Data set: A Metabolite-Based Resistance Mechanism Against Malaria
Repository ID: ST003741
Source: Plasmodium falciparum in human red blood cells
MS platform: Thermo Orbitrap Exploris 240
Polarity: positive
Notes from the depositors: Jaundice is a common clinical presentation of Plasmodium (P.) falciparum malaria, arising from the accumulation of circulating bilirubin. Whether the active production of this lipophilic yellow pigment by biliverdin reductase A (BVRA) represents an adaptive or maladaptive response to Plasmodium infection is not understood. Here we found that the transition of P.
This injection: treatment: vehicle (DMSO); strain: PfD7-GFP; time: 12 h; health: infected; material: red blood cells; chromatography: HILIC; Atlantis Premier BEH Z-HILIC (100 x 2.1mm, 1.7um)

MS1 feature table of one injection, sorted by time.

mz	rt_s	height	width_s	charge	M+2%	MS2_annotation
104.0704	462	2.4e6	4	1	-	gamma-Aminobutyric acid, C4H9NO2 [M+H]+
290.8467	463	3.5e7	10	1	28
206.8855	463	1.6e7	11	1	23
458.7691	463	8.7e6	10	1	42
542.7303	463	6.2e6	10	1	50
374.8079	463	5.5e6	10	1	36
626.6914	463	2.9e6	10	1	52
79.9895	463	1.8e6	14	-	-
710.6525	463	1.7e6	11	1	63
294.8429	463	1.1e6	10	1	5
794.6136	463	8.1e5	13	1	82
462.7649	463	6.4e5	10	1	9
546.7261	464	6.4e5	10	1	14
131.1176	465	7.1e6	4	1	-	1-Piperazineethanol, C6H14N2O [M+H]+
203.2226	467	5.9e5	3	-	-	Spermine, C10H26N4 [M+H]+
74.0962	468	2.4e6	4	-	-
74.0962	471	4.6e6	4	-	-
111.0914	471	8.5e5	6	-	-	C6H11N2+
176.1277	472	1.5e6	14	1	-	C8H18NO3+
203.2226	472	1.4e6	12	1	-	Spermine, C10H26N4 [M+H]+
132.1016	472	5.9e5	12	-	-
74.0962	473	5.5e6	6	-	-
162.1121	475	1.2e6	8	1	-	C7H16NO3+
111.0914	475	9.4e5	7	-	-	C6H11N2+
144.1016	476	5.7e5	11	1	-	C7H14NO2+
74.0962	477	6.3e6	6	-	-
229.1542	478	9.1e5	11	1	-	C11H21N2O3+
74.0963	480	6.4e6	4	-	-
192.1226	482	1.5e6	7	1	27	C8H18NO4+
111.0914	482	1.0e6	5	-	-	C6H11N2+
494.8106	483	9.3e5	4	1	-
74.0962	487	7.1e6	11	-	-
241.1542	487	6.5e5	27	-	-	C12H21N2O3+
111.0915	490	9.8e5	7	-	-	C6H11N2+
74.0963	491	7.1e6	4	-	-
74.0962	495	7.6e6	6	1	-
176.1278	495	2.7e6	9	1	1	C8H18NO3+
111.0914	496	9.8e5	7	-	-	C6H11N2+
74.0963	498	7.5e6	4	-	-
74.0963	499	7.6e6	15	-	-
713.0655	502	1.6e6	6	1	81
711.0684	502	1.4e6	6	1	-
717.0595	502	6.9e5	6	1	42
709.0714	502	6.8e5	6	1	-
82.9446	506	1.2e6	3	-	-
64.0156	507	5.5e6	3	-	-
111.0914	507	8.5e5	11	-	-
80.9476	508	1.0e7	6	-	-
314.7788	508	1.1e6	5	-	-
196.8647	508	8.5e5	5	-	-
198.8617	508	8.2e5	5	-	-
312.7817	508	7.2e5	5	-	-
430.6957	508	7.1e5	4	-	-
316.7758	508	6.6e5	5	-	-
432.6928	508	6.4e5	4	-	-
324.8075	508	6.2e5	5	-	-
82.9446	509	3.7e6	5	-	-
206.8935	509	1.5e6	5	-	-
208.8905	509	1.1e6	5	-	-
400.8265	509	7.3e5	5	-	-
332.8392	509	7.2e5	4	-	-
334.8363	509	6.4e5	5	-	-
148.9349	509	6.2e5	3	-	-
216.9222	509	1.4e7	6	1	35
64.0156	509	1.4e7	5	1	-
80.9476	509	1.1e7	5	-	-
410.8553	509	1.7e6	5	1	62
342.8680	509	1.6e6	5	-	-
478.8425	509	1.2e6	6	1	63
344.8650	509	1.1e6	5	-	-
274.8808	509	8.0e5	5	-	-
402.8235	509	7.0e5	5	-	-
468.8137	509	6.0e5	4	-	-
470.8106	509	5.9e5	4	-	-
352.8968	510	4.0e6	6	1	33
420.8841	510	3.6e6	6	1	34
284.9095	510	2.2e6	6	1	35
546.8298	510	9.2e5	6	1	64
614.8169	510	7.4e5	5	-	-
226.9511	511	4.6e7	6	1	1
90.9764	511	2.3e7	6	1	1
64.0156	511	1.6e7	5	1	-
158.9637	511	1.1e7	6	1	1
488.8714	511	2.7e6	6	1	30
556.8585	511	1.9e6	6	1	31
624.8458	511	1.3e6	7	1	29
362.9256	512	9.7e6	6	1	2
294.9383	512	7.6e6	6	1	1
430.9129	512	7.2e6	6	1	2
498.9002	512	4.6e6	6	1	3
566.8874	512	3.2e6	7	1	3
634.8747	512	1.8e6	7	1	5
702.8620	512	1.1e6	7	1	5
692.8331	512	9.9e5	6	1	26
760.8202	512	5.8e5	6	1	31
64.0156	513	1.3e7	6	-	-
770.8492	513	6.1e5	6	1	-
74.0963	516	5.5e6	4	-	-
203.2226	517	7.2e5	14	1	-	Spermine, C10H26N4 [M+H]+
74.0963	518	7.8e6	4	-	-
74.0962	521	8.0e6	4	-	-
111.0915	522	1.2e6	4	-	-	C6H11N2+
74.0963	524	8.9e6	5	-	-
111.0914	525	1.1e6	20	-	-	C6H11N2+
132.0765	530	7.6e5	3	-	-
74.0963	531	9.3e6	14	-	-
132.0653	531	1.4e6	5	-	-
132.0656	535	2.4e6	5	1	-
262.1281	536	8.1e5	6	1	-	CAR 4:1;O2, C11H19NO6 [M+H]+
132.0659	537	2.0e6	6	1	1
74.0963	538	9.0e6	9	1	-
132.0765	541	3.1e7	11	1	-
132.0765	542	3.3e7	8	1	-
154.0584	542	2.7e6	12	1	-
133.0798	542	1.5e6	9	1	-
285.1277	542	1.0e6	10	1	-
176.0403	542	6.5e5	12	1	-
416.1971	542	5.9e5	9	1	2
263.1459	543	4.1e6	8	1	1	C8H19N6O4+
170.0324	544	2.8e6	13	1	-
90.0548	544	2.1e6	7	1	-	C3H8NO2+
90.0547	545	2.0e6	3	1	-	C3H8NO2+
111.0915	546	7.8e5	6	-	-	C6H11N2+
263.0822	547	6.7e5	15	1	6	C8H20KN2O3S+
74.0963	548	8.8e6	8	-	-
120.0653	550	1.2e6	6	-	-	C4H10NO3+
120.0653	554	1.4e6	7	1	-	C4H10NO3+
111.0914	555	8.9e5	6	-	-	C6H11N2+
74.0963	556	9.5e6	6	-	-
74.0963	559	9.8e6	6	-	-
74.0963	568	1.0e7	9	-	-
279.6857	569	7.7e5	17	-	-
74.0963	571	9.7e6	5	1	-
74.0963	574	8.9e6	7	-	-
283.0693	574	7.9e5	5	-	-
262.0908	576	1.3e6	18	-	-
263.0832	576	7.4e5	18	-	-
533.1232	577	2.4e6	14	1	49
737.7852	577	7.3e5	6	1	-
737.2838	578	9.7e6	14	1	-
500.1893	578	1.5e6	16	1	9
166.0529	578	7.5e5	5	-	-	Methionine sulfoxide, C5H11NO3S [M+H]+
404.1510	578	6.7e5	10	-	-
771.2215	579	1.8e6	12	1	62
530.1150	579	2.1e6	12	1	-
239.1158	580	1.9e6	8	-	-
754.2607	580	8.3e5	13	-	-
734.2773	580	6.5e5	11	2	-
285.1666	580	5.9e5	16	-	-
239.0931	581	1.0e6	8	-	-
240.1053	582	4.7e6	7	-	-
79.4785	582	8.6e5	9	-	-
755.2539	582	7.8e5	12	-	-
845.3416	582	7.7e5	9	2	-
239.1056	583	7.3e8	8	1	4
477.2037	583	1.8e8	8	1	8	C16H37N4O8S2+
715.3019	583	2.8e7	9	1	12
499.1856	583	9.0e6	16	-	-
515.1595	583	4.5e6	15	1	14	C16H36KN4O8S2+
240.1023	583	3.9e6	8	-	-
753.2577	583	2.7e6	13	-	-
834.3508	583	1.7e6	8	2	-
739.2789	583	1.1e6	14	-	-
501.1812	583	7.4e5	16	-	-
853.3283	583	6.2e5	11	2	-
846.3421	583	6.2e5	6	-	-
768.2125	585	6.0e5	10	-	-
74.0962	587	6.3e6	4	-	-
737.7848	587	8.7e5	4	1	-
261.0874	588	1.4e7	18	-	-	C8H18N2O4S [M+Na]+
284.1633	588	5.5e6	17	-	-
283.1429	588	4.4e6	18	1	4
297.1585	588	9.2e5	6	-	-
277.0613	589	1.2e7	6	1	5
74.0962	593	8.7e6	4	-	-
220.1053	593	2.8e6	3	1	-
147.0761	593	2.1e6	3	-	-	Glutamine, C5H10N2O3 [M+H]+
236.0792	593	1.9e6	3	-	-
199.1267	593	6.4e5	6	1	-
74.0963	594	9.1e6	4	-	-
130.0496	595	1.7e6	4	-	-
111.0914	595	8.1e5	16	-	-	C6H11N2+
74.0963	596	9.6e6	15	-	-
198.1233	598	5.6e6	8	-	-
169.0580	600	1.9e6	5	1	-
212.1390	600	6.2e5	7	1	-	C10H18N3O2+
147.0762	601	2.3e7	8	1	1	Glutamine, C5H10N2O3 [M+H]+
130.0496	601	4.1e6	7	1	1
148.0794	601	1.3e6	8	1	-
185.0319	601	1.1e6	7	1	8
191.0400	603	7.8e5	10	1	-
111.0914	605	7.9e5	5	-	-	C6H11N2+
74.0963	605	9.6e6	5	-	-
133.0606	608	1.3e6	3	-	-
111.0915	608	7.3e5	17	-	-	C6H11N2+
74.0963	610	9.0e6	10	-	-
106.0496	613	5.6e5	4	-	-
133.0605	614	5.2e6	3	1	1
258.1097	615	7.8e6	6	1	1	C8H21NO6P+
133.0606	615	5.0e6	7	1	1
